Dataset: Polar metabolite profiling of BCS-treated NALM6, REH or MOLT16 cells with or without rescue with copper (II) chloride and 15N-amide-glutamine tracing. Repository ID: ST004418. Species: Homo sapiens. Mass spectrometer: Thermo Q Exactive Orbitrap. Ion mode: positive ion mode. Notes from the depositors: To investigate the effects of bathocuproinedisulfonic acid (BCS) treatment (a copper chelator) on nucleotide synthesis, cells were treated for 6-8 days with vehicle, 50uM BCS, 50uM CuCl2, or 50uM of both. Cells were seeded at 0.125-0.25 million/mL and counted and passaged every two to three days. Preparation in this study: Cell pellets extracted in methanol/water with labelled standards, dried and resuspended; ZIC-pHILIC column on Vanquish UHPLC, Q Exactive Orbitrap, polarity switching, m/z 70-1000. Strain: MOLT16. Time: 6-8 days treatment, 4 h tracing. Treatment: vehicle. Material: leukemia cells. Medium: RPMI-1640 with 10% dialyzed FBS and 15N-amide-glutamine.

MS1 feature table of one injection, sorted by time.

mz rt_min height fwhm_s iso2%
135.080 8.75 2.0e5 18 -
296.064 8.75 1.9e5 12 -
106.086 8.77 5.6e5 10 -
172.133 8.77 1.4e5 7 -
86.096 8.80 3.0e5 6 -
98.984 8.80 2.9e5 6 -
135.096 8.80 2.9e5 10 -
71.073 8.80 2.2e5 7 -
393.290 8.80 1.4e5 34 -
135.055 8.80 1.4e5 32 -
115.123 8.80 1.3e5 19 -
103.050 8.80 1.0e5 25 -
133.063 8.80 9.0e4 6 -
259.107 8.82 9.3e5 10 -
432.142 8.82 6.4e5 6 -
115.087 8.82 6.2e5 15 -
130.063 8.82 5.8e5 6 -
284.105 8.82 5.7e5 10 -
114.055 8.82 4.8e5 12 -
251.123 8.82 4.5e5 12 -
109.076 8.82 3.9e5 46 -
183.088 8.82 3.2e5 84 -
117.102 8.82 2.8e5 18 -
666.129 8.82 2.6e5 12 -
154.134 8.82 2.4e5 43 -
461.358 8.82 2.4e5 10 -
515.213 8.82 2.1e5 6 -
314.107 8.82 2.0e5 10 -
154.117 8.82 1.9e5 97 -
159.077 8.82 1.8e5 24 -
100.076 8.82 1.4e5 24 -
251.185 8.82 1.4e5 10 -
105.066 8.82 1.3e5 7 -
82.065 8.82 1.1e5 19 -
316.161 8.82 9.1e4 10 -
337.091 8.82 9.1e4 15 -
146.081 8.82 8.6e4 7 -
131.118 8.82 7.8e4 10 -
89.071 8.85 7.9e5 13 -
113.107 8.85 7.1e5 15 -
87.055 8.85 6.2e5 15 -
129.102 8.85 6.1e5 24 -
117.066 8.85 4.5e5 24 -
102.066 8.85 4.3e5 9 -
144.077 8.85 3.9e5 28 -
169.145 8.85 3.8e5 21 -
73.076 8.85 3.7e5 9 -
75.055 8.85 3.1e5 9 -
171.124 8.85 3.0e5 37 -
100.087 8.85 2.8e5 12 -
130.134 8.85 1.6e5 15 -
100.051 8.85 1.5e5 6 -
172.108 8.85 1.3e5 44 -
211.019 8.85 1.3e5 12 -
142.134 8.85 1.3e5 46 -
193.145 8.85 9.3e4 18 -
90.091 8.85 8.6e4 10 -
160.072 8.85 8.1e4 9 -
384.093 8.87 1.7e5 18 -
86.096 8.87 1.5e5 9 -
70.065 8.87 1.4e5 19 -
158.081 8.87 1.3e5 10 -
97.040 8.87 1.3e5 43 -
158.129 8.87 1.2e5 27 -
152.101 8.87 1.1e5 16 -
108.056 8.87 1.0e5 27 -
288.054 8.87 7.8e4 16 -
138.103 8.90 1.0e6 107 -
142.098 8.90 8.3e5 57 -
113.071 8.90 7.9e5 47 -
99.092 8.90 5.8e5 16 -
144.113 8.90 3.8e5 16 -
76.039 8.90 3.1e5 7 -
84.056 8.90 3.1e5 90 -
135.081 8.90 2.5e5 31 -
86.084 8.90 2.2e5 9 -
101.107 8.90 2.0e5 10 -
160.108 8.90 1.9e5 16 -
123.075 8.90 8.8e4 15 -
265.102 8.90 7.7e4 9 -
182.104 8.92 1.8e5 46 -
199.119 8.92 1.0e5 16 -
219.135 8.95 2.7e5 68 -
124.107 8.95 9.2e4 13 -
122.072 8.97 9.3e5 28 -
136.087 8.97 5.8e5 31 -
197.104 8.97 4.7e5 68 -
380.081 8.97 4.5e5 10 -
152.118 8.97 4.4e5 40 -
111.079 8.97 3.6e5 19 -
247.092 8.97 3.5e5 9 -
390.059 8.97 2.6e5 10 -
275.075 8.97 2.2e5 13 -
361.086 8.97 1.9e5 10 -
173.140 8.97 1.8e5 40 -
185.104 8.97 1.7e5 38 -
124.102 8.97 1.7e5 38 -
395.014 8.97 1.6e5 9 -
223.092 8.97 1.5e5 19 -
383.011 8.97 1.5e5 6 -
